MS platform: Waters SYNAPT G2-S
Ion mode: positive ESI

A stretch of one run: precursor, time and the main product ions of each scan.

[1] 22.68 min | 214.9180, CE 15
ions = [(106.9729,23),(128.9613,43),(132.0747,25),(133.9003,37),(140.9220,33),(142.9273,100),(149.9098,35),(151.8987,27),(151.9240,32),(154.9021,33),(158.9269,75),(168.0829,47),(177.9063,40)]

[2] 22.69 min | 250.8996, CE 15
ions = [(125.0863,35),(133.9117,71),(148.9093,76),(149.9049,100),(151.9243,86),(155.8603,73),(164.9035,71),(169.9274,61),(176.9010,64),(178.9061,71),(194.9137,68),(206.9184,99),(208.9853,78),(245.0358,48)]

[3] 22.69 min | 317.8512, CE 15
ions = [(127.8863,60),(150.9136,49),(176.9065,74),(180.9008,87),(192.8688,49),(193.8413,51),(201.1365,51),(216.8557,53),(224.8314,100),(253.0095,49),(260.2114,51),(266.7929,55),(276.8541,45),(282.8885,51)]

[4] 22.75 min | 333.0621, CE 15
ions = [(126.9525,70),(130.0489,62),(132.8958,70),(132.9032,59),(182.9381,55),(198.9103,57),(207.8397,55),(225.8106,96),(233.8307,100),(240.8723,94),(270.8390,57),(274.8212,77),(286.8397,68),(294.8381,68)]

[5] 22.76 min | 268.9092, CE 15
ions = [(122.9457,46),(156.9259,29),(162.0564,33),(171.8596,100),(174.8999,38),(176.9140,43),(180.9190,57),(193.8724,61),(194.0708,33),(205.8900,32),(208.8844,51),(222.8827,32),(227.9280,50),(236.8588,39)]

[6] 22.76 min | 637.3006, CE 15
ions = [(230.9357,52),(262.8629,29),(323.8397,27),(358.7534,31),(414.8034,33),(454.7992,33),(463.7652,28),(498.5775,100),(500.6530,43),(507.7656,32),(507.7962,28),(529.6763,24),(531.7680,30),(575.7808,27)]

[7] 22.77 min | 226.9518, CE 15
ions = [(106.0649,35),(132.9030,29),(134.9113,29),(149.9056,100),(150.9167,81),(156.8882,77),(158.9232,37),(160.9135,35),(167.8752,27),(167.9165,33),(167.9223,32),(185.1170,31),(204.0059,27),(214.9747,54)]

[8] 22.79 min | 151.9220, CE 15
ions = [(119.2348,100),(122.0802,64),(132.1991,75)]

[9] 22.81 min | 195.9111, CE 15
ions = [(120.9532,100),(137.8712,63),(142.9059,50),(159.0852,39),(173.0757,76)]

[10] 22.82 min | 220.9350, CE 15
ions = [(111.8891,12),(116.0544,17),(120.9502,35),(132.9056,100),(133.9129,45),(134.9098,13),(134.9443,14),(162.9097,14),(168.9487,13),(169.9302,25),(174.8804,23),(187.0324,12),(207.0310,14),(218.0906,14)]

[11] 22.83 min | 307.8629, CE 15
ions = [(132.9048,9),(171.9168,6),(192.8722,12),(209.8735,100),(210.1358,4),(210.8685,4),(211.8712,7),(227.2319,4),(227.8848,25),(228.8829,7),(232.9100,4),(245.8883,6),(250.8992,36),(258.8993,5)]

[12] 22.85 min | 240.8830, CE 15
ions = [(111.8692,55),(150.9131,47),(155.9688,41),(158.8382,51),(169.9302,41),(172.8635,42),(172.8684,50),(173.8633,100),(175.8020,37),(176.9996,45),(187.8987,33),(190.8718,41),(205.8817,35),(216.9368,43)]

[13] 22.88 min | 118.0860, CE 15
ions = [(117.1261,100)]

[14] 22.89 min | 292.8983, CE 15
ions = [(136.0605,35),(140.9177,39),(180.9498,72),(188.8586,37),(190.8722,57),(192.8729,41),(206.1320,44),(206.8345,37),(209.0043,46),(209.8678,48),(210.8811,65),(217.8738,100),(232.9059,37),(255.8379,52)]

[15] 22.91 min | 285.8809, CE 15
ions = [(111.8972,9),(134.9438,7),(172.8593,8),(182.8891,7),(188.8290,9),(192.8714,24),(209.8686,31),(209.8741,100),(210.8818,12),(212.8664,11),(227.8845,16),(228.8414,7),(250.9035,7),(252.8925,9)]

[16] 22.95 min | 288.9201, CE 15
ions = [(113.8698,44),(150.9057,35),(162.8741,51),(163.8853,38),(172.8602,43),(175.8973,38),(189.8736,38),(192.8714,50),(206.8963,40),(211.8672,48),(215.8238,37),(221.8468,41),(229.8719,100),(232.8232,52)]

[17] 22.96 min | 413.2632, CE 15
ions = [(176.0251,46),(267.8015,54),(270.8060,46),(279.8026,72),(286.8339,81),(288.7827,49),(301.8253,44),(310.8025,51),(315.8121,100),(328.8130,47),(339.8292,40),(347.8207,56),(398.7637,46),(413.2603,62)]

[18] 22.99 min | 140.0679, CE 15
ions = [(102.0262,96),(107.6239,100)]

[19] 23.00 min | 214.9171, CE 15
ions = [(100.9754,47),(121.0181,54),(133.1304,100),(140.9583,54),(141.0053,66),(148.9195,51),(149.9036,43),(152.0671,89),(155.8210,74),(156.8996,80),(182.1273,71),(189.0726,89),(190.9303,91),(201.0486,71)]

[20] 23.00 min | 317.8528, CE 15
ions = [(127.8743,56),(170.0727,44),(171.8640,42),(182.8938,42),(216.8314,82),(225.8470,38),(230.8425,100),(231.8797,40),(241.0527,84),(254.8425,93),(258.8460,40),(261.7906,53),(262.8629,53),(280.8629,44)]

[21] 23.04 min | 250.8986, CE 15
ions = [(115.0318,37),(119.0879,79),(127.0199,33),(127.8870,67),(133.9136,100),(135.0253,84),(149.9067,53),(151.9233,77),(198.8831,51),(198.9183,40),(202.9245,40),(212.8700,56),(236.1524,56)]

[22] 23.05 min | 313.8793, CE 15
ions = [(111.9100,52),(162.8768,41),(165.8745,51),(171.8606,43),(173.8399,48),(189.8445,79),(209.8687,71),(210.8799,44),(212.8370,38),(233.8321,41),(248.8860,43),(249.8326,100),(255.8693,43),(273.8898,56)]

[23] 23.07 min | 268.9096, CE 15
ions = [(124.0365,49),(160.9113,20),(188.9116,25),(189.8729,18),(191.8677,27),(192.8686,30),(209.8746,100),(210.8761,59),(211.8722,32),(212.8705,20),(212.8800,60),(213.8840,33),(215.8252,28),(227.8834,23)]

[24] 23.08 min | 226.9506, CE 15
ions = [(106.0653,21),(132.9030,100),(133.9081,26),(134.9038,18),(150.9104,32),(154.8952,16),(167.8738,23),(199.9357,20)]

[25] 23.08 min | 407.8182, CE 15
ions = [(144.8686,44),(157.9001,44),(198.1747,44),(206.9015,60),(222.9028,77),(228.8610,42),(245.8289,100),(256.8456,58),(283.7950,42),(298.8096,42),(301.9924,69),(316.7798,46),(343.7992,62),(389.1565,44)]

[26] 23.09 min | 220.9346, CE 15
ions = [(105.0674,42),(119.9687,44),(131.9151,39),(132.9057,100),(133.0998,29),(133.9155,42),(151.9234,40),(152.2015,24),(153.9097,24),(156.8881,50),(162.0067,24),(165.0710,35),(208.0279,39),(218.0930,39)]

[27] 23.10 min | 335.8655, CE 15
ions = [(132.9081,56),(158.9127,63),(187.8277,54),(200.0437,71),(204.8330,100),(204.8385,60),(222.9191,54),(224.9025,60),(224.9113,67),(233.8461,56),(253.8875,58),(255.8756,73),(267.8403,67),(323.8517,54)]

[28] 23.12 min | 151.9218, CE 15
ions = [(118.9210,38),(126.9964,100),(134.9443,52)]

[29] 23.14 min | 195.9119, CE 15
ions = [(132.9023,40),(136.0458,43),(136.0998,36),(138.9517,100),(139.9678,62),(153.9047,38)]

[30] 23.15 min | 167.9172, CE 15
ions = [(116.9313,100),(118.9207,81),(161.0789,76)]

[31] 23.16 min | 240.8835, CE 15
ions = [(122.9602,31),(124.9165,29),(132.9056,100),(138.0239,33),(138.9743,64),(142.0166,72),(149.9079,36),(156.8694,38),(156.8908,33),(166.9899,45),(172.8599,40),(176.9135,38)]

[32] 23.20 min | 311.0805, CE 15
ions = [(156.0756,16),(189.8438,9),(190.8538,12),(193.8694,12),(209.8730,100),(210.8746,47),(227.8804,14),(228.8806,9),(228.8873,9),(250.8384,10),(250.9011,14),(269.9079,10),(284.7722,11),(311.0760,11)]

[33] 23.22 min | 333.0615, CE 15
ions = [(161.8128,43),(165.8989,53),(191.8422,66),(195.8986,49),(201.1814,51),(205.8432,53),(209.8743,45),(218.8956,64),(228.1144,43),(240.8766,64),(247.8370,49),(250.8345,100),(295.2625,51),(323.8986,43)]

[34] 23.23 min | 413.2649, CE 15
ions = [(130.1087,100),(162.8759,39),(192.0391,38),(238.8669,89),(240.2507,95),(246.8331,56),(257.8155,48),(301.1500,72),(308.6922,46),(311.8165,38),(313.0760,39),(342.9164,43),(346.4106,49),(353.9358,38)]

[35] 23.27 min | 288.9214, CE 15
ions = [(122.9491,64),(158.9264,34),(159.9227,51),(171.8603,55),(176.8861,43),(210.8681,91),(211.8708,44),(212.8707,100),(227.8834,38),(229.8770,58),(232.8271,49),(239.7276,43),(282.3381,39),(284.9035,34)]

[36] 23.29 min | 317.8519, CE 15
ions = [(130.0513,73),(185.0902,66),(196.0852,56),(199.0712,63),(203.8884,76),(211.8512,78),(215.8292,73),(227.8822,100),(232.8340,63),(238.8621,63),(240.9388,68),(256.9034,66),(283.8468,59),(303.7938,54)]

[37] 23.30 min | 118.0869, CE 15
ions = [(118.0877,100)]

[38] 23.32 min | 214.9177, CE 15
ions = [(131.0854,67),(133.9045,64),(150.1895,45),(155.0543,72),(160.0737,100),(164.9615,51),(171.0831,61),(178.9646,97),(184.1886,70),(204.8401,97),(208.0385,45)]

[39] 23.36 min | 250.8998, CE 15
ions = [(103.0585,100),(124.0726,81),(133.9137,48),(147.8561,55),(150.9130,48),(163.0490,55),(179.0310,65),(181.0610,45),(184.9340,74),(210.9469,65)]

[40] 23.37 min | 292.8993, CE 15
ions = [(127.8852,46),(132.9032,41),(140.9167,50),(144.8666,76),(171.8568,46),(174.8946,46),(198.8757,46),(201.0905,46),(202.0703,52),(206.9005,87),(233.8540,91),(264.1221,100),(274.8607,44),(276.9124,43)]

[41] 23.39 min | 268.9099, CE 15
ions = [(118.1443,50),(122.9480,58),(136.8647,48),(169.1038,92),(169.9557,50),(171.8609,77),(189.8693,100),(192.8721,89),(198.9310,90),(210.0417,58),(210.8736,65),(210.8828,74),(212.9958,54),(227.8857,60)]

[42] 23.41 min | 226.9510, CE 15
ions = [(132.9032,28),(133.9093,39),(137.1422,41),(139.9761,20),(148.9036,19),(149.9055,100),(150.9057,40),(150.9153,20),(156.8918,19),(167.9104,20),(167.9200,24),(171.1144,23),(174.8801,34),(183.9900,23)]

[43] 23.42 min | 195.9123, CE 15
ions = [(118.9215,39),(120.9520,100),(128.0627,58),(132.9037,50),(133.9133,39),(134.8874,39),(138.8861,58),(138.9631,82),(163.9019,74),(168.0708,58)]

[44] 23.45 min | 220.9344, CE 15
ions = [(104.8564,66),(115.0575,43),(122.9117,38),(132.9051,54),(133.9112,100),(140.9169,35),(151.9135,67),(151.9218,81),(152.9225,47),(166.8586,37),(177.0488,43),(190.9550,37),(190.9977,42),(206.8887,85)]

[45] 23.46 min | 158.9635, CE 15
ions = [(117.9712,41),(120.9539,29),(122.9679,36),(126.9107,100),(131.0727,55)]

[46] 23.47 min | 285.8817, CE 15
ions = [(152.0643,8),(158.8632,7),(181.8712,7),(192.8714,13),(192.8818,9),(205.8592,7),(209.8734,100),(210.8832,9),(217.7459,6),(227.8803,9),(227.8893,14),(228.8833,13),(229.8675,9),(258.3048,6)]

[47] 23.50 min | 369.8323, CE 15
ions = [(124.9878,100),(147.9688,57),(242.7976,50),(247.8584,85),(255.8446,58),(258.8159,50),(266.7891,83),(266.8081,52),(285.1971,50),(293.1852,85),(293.3050,92),(306.7735,73),(312.8785,50),(336.8159,65)]

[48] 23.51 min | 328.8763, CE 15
ions = [(136.0610,80),(140.9175,35),(189.8320,40),(193.8938,41),(216.8618,35),(217.8396,35),(232.8311,49),(252.8355,35),(268.8779,46),(269.8400,58),(269.8464,46),(272.7748,39),(287.8514,100),(288.8499,50)]

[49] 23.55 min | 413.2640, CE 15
ions = [(133.9002,56),(140.9579,74),(183.9542,87),(203.9511,57),(204.8327,85),(222.8438,52),(247.8365,61),(250.9462,65),(256.8417,52),(261.7760,61),(301.8269,57),(318.7845,100),(333.7785,65),(334.7975,54)]

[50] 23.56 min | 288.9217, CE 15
ions = [(127.8651,81),(132.9031,70),(140.9182,52),(157.8701,58),(185.9313,78),(189.8464,49),(194.8723,96),(196.8738,57),(209.8713,74),(211.8780,54),(214.8782,55),(218.8973,49),(229.8737,100),(232.8265,55)]

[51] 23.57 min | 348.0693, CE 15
ions = [(136.0610,100),(192.8687,19),(201.0421,28),(204.8331,84),(206.8085,19),(207.8807,14),(247.8193,14),(249.8292,12),(252.7846,15),(256.8466,17),(266.8385,17),(287.8433,13),(289.8444,15),(312.8413,14)]

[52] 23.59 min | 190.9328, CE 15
ions = [(107.0484,56),(117.0706,62),(130.9126,100),(130.9231,36),(132.9010,56),(132.9053,63),(137.9964,36),(140.9599,67),(149.8570,47),(150.1301,40),(150.9132,100),(151.0114,42),(178.1355,27),(186.9198,42)]

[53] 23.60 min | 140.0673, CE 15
ions = [(120.9272,100)]

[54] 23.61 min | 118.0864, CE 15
ions = [(118.0877,100)]

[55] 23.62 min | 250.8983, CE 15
ions = [(105.0682,32),(118.0660,32),(120.9221,26),(134.9138,29),(140.9150,45),(151.9215,27),(153.9920,29),(189.8658,33),(189.9743,35),(191.9362,68),(194.9117,71),(194.9312,60),(200.9192,100),(212.9199,28)]

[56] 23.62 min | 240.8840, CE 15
ions = [(115.9614,49),(123.9228,67),(132.9007,56),(155.8553,38),(156.9238,54),(170.8660,49),(171.8669,59),(173.8611,62),(182.9351,38),(202.9084,100),(204.8808,77),(224.1201,38),(224.9022,36),(231.7908,87)]

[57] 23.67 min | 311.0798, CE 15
ions = [(116.9432,13),(156.0800,15),(158.1158,16),(205.8402,10),(209.8719,100),(210.0614,12),(210.8739,55),(210.8828,12),(211.8682,22),(211.8781,26),(227.8824,13),(246.8947,9),(250.9007,26),(251.8992,15)]

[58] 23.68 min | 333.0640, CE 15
ions = [(156.8939,60),(171.9345,46),(198.9124,100),(204.8353,66),(206.8516,56),(211.7985,46),(220.8755,56),(243.8178,48),(248.3010,52),(255.8484,64),(267.1390,52),(268.8678,86),(273.8678,64),(298.0359,56)]

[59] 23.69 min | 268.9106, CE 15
ions = [(122.8703,29),(124.0101,35),(138.9631,35),(170.1066,37),(171.8607,92),(182.9328,39),(192.8727,53),(193.8710,41),(209.0830,42),(209.8738,57),(210.8817,81),(235.9245,30),(250.1469,30),(252.9122,100)]

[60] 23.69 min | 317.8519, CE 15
ions = [(116.9285,100),(128.0575,60),(132.9056,60),(148.0642,71),(149.9016,53),(176.8975,56),(192.8707,84),(230.8820,67),(232.8250,60),(233.8352,66),(246.8396,100),(265.7681,89),(291.8656,58),(299.9270,58)]

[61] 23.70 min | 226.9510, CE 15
ions = [(112.9884,32),(128.9122,51),(130.8726,36),(132.9014,45),(134.9065,57),(135.1007,32),(149.9059,100),(150.9076,51),(150.9185,72),(156.8848,40),(167.9190,42),(174.9003,38),(175.9174,32),(194.9086,60)]

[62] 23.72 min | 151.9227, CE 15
ions = [(111.8768,100),(118.9176,67),(138.0434,73),(142.9187,67),(148.8714,42)]

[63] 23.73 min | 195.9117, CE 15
ions = [(104.9581,85),(133.0973,47),(138.8848,61),(138.9102,44),(152.9115,56),(158.9276,47),(174.8967,65),(181.0732,100),(192.8606,53)]

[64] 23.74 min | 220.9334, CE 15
ions = [(100.0139,95),(113.1186,66),(129.8987,46),(132.9046,54),(133.9099,52),(133.9146,41),(134.9138,83),(149.9268,59),(150.9134,46),(158.8994,59),(169.9339,44),(179.9085,100),(181.0151,41),(210.1274,51)]

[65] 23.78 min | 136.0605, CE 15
ions = [(101.5063,100),(116.2139,86),(118.3920,31),(118.8915,43),(120.7785,88),(121.3731,33)]

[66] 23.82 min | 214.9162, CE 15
ions = [(147.0785,100),(150.9101,94)]

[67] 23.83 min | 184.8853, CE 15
ions = [(132.9030,44),(150.9165,100),(174.1881,29)]

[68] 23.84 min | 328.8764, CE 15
ions = [(120.9643,33),(132.9055,20),(187.8294,27),(192.9909,20),(204.8352,21),(235.8553,37),(247.8366,28),(249.8274,65),(250.8348,23),(269.8359,22),(269.8435,27),(287.8511,100),(294.8348,34),(305.8585,27)]

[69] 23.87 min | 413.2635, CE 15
ions = [(144.9089,45),(167.1364,85),(204.8320,100),(211.0342,47),(231.1459,43),(249.8316,43),(250.8076,47),(256.8556,52),(265.7999,74),(302.8242,51),(326.7997,47),(327.8159,50),(355.7621,47),(413.2646,55)]

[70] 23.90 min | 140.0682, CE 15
ions = [(102.1950,100)]

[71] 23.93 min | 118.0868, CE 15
ions = [(107.7369,100)]

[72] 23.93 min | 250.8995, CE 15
ions = [(120.9539,66),(129.9166,41),(132.9029,98),(133.9092,100),(140.9451,51),(150.9116,86),(151.9251,46),(156.9133,30),(167.9160,45),(194.9060,66),(196.8857,66),(199.0738,30),(222.2177,30),(229.8426,33)]

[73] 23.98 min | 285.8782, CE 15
ions = [(152.8764,9),(159.0928,10),(207.8753,8),(209.8741,100),(210.8730,19),(211.8685,9),(213.8773,13),(227.8808,9),(227.8880,8),(228.0329,10),(229.8681,15),(245.8936,10),(250.8976,20),(268.9123,8)]

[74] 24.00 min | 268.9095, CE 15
ions = [(132.9054,47),(144.9404,75),(145.0799,44),(160.8947,44),(171.8585,100),(172.1796,47),(179.1048,62),(187.8523,53),(192.8671,99),(192.8749,64),(210.8786,60),(211.9591,73),(251.9061,53),(256.2160,53)]

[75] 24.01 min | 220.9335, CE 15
ions = [(103.0491,22),(107.0476,22),(109.0130,100),(116.9449,20),(132.9058,47),(133.9108,79),(134.8907,23),(136.0636,24),(150.9129,18),(151.9187,27),(152.9035,28),(181.1021,26),(183.8951,35),(193.8445,27)]

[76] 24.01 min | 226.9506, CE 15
ions = [(107.8958,24),(115.0552,31),(117.0592,14),(132.8983,21),(132.9028,31),(133.9026,31),(149.9088,100),(150.9154,27),(151.0392,41),(151.9264,14),(156.8927,18),(161.0991,28),(167.8680,26),(185.8834,21)]

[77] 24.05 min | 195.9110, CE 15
ions = [(104.9558,44),(108.0544,64),(120.9531,100),(121.1372,50),(122.9451,45),(130.8991,27),(138.1594,57),(138.9490,34),(138.9647,36),(144.1076,54),(178.8694,75),(181.0746,27)]

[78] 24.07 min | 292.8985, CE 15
ions = [(132.9049,40),(134.9428,80),(161.0821,73),(186.8656,71),(192.8636,52),(192.8727,100),(202.8430,44),(204.8292,47),(207.8800,41),(209.8737,84),(219.8398,51),(224.1048,51),(232.8320,40),(234.8674,51)]

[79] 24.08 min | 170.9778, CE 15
ions = [(104.9563,73),(104.9599,45),(115.9195,79),(120.9536,38),(122.9668,51),(138.9626,92),(140.9660,100),(156.9627,95),(169.0773,67)]

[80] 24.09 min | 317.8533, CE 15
ions = [(152.8954,56),(172.9632,63),(190.8674,66),(191.8274,85),(208.8971,56),(209.8323,80),(224.8769,49),(228.1590,100),(237.8329,93),(238.8622,80),(241.9290,95),(244.7940,63),(258.9026,51),(282.2803,80)]

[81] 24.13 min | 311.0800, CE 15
ions = [(117.9204,17),(136.0645,11),(144.9299,14),(193.8739,11),(209.8734,100),(210.8711,11),(210.8839,11),(211.8641,12),(211.8715,15),(218.0218,13),(227.8827,52),(228.8855,18),(251.8994,12),(252.8989,20)]

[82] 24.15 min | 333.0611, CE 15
ions = [(126.9365,100),(176.0672,38),(194.9360,42),(199.8358,39),(204.0673,41),(218.8439,45),(221.8746,31),(240.8741,32),(250.8332,35),(259.8487,53),(275.8098,45),(288.9160,31),(290.8552,36),(324.8491,92)]

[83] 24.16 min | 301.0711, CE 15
ions = [(129.8770,23),(161.2052,25),(162.8766,33),(172.8576,44),(173.8556,26),(175.1480,26),(201.2447,25),(209.8729,100),(215.8146,27),(229.8968,58),(233.9067,31),(245.8589,31),(251.9041,46),(254.1763,37)]

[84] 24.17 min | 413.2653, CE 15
ions = [(147.0026,56),(240.9476,69),(263.0028,90),(264.7978,94),(273.8633,73),(282.8088,56),(287.7902,56),(292.1048,100),(301.1384,50),(305.7560,73),(323.8317,63),(327.9939,52),(372.0164,58),(376.8252,83)]

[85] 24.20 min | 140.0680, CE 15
ions = [(128.9160,100)]

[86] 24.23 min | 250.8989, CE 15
ions = [(120.0524,45),(128.8676,25),(132.9000,21),(132.9056,29),(133.9079,36),(133.9126,31),(149.9094,39),(151.9230,100),(152.9073,21),(152.9306,32),(178.0748,21),(178.9106,21),(187.8694,50),(208.9471,35)]

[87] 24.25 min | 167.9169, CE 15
ions = [(109.9357,100),(122.9576,100),(127.9676,55),(130.9255,48),(140.9659,51),(164.0544,77)]

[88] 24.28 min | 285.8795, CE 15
ions = [(138.9623,10),(192.8671,7),(192.8736,25),(193.8874,11),(197.9503,7),(209.8736,100),(210.8805,16),(218.8814,6),(227.8867,12),(228.8846,12),(229.8879,10),(234.7788,6),(239.8659,7),(273.2372,7)]

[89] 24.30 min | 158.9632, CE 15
ions = [(100.3449,100)]

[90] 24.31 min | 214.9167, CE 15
ions = [(115.0541,100),(118.0678,43),(130.9236,41),(131.9063,39),(133.9032,34),(134.9083,52),(141.0101,45),(148.9369,41),(149.9084,43),(150.8878,93),(154.9026,57),(158.9236,45),(184.1115,48),(200.0685,41)]

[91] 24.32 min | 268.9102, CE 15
ions = [(115.0529,52),(118.9197,42),(127.8871,70),(138.9648,58),(140.9143,44),(180.9495,56),(197.1371,64),(198.9355,66),(202.8852,46),(210.8778,100),(210.8861,96),(212.8692,67),(243.0229,66),(267.1558,46)]
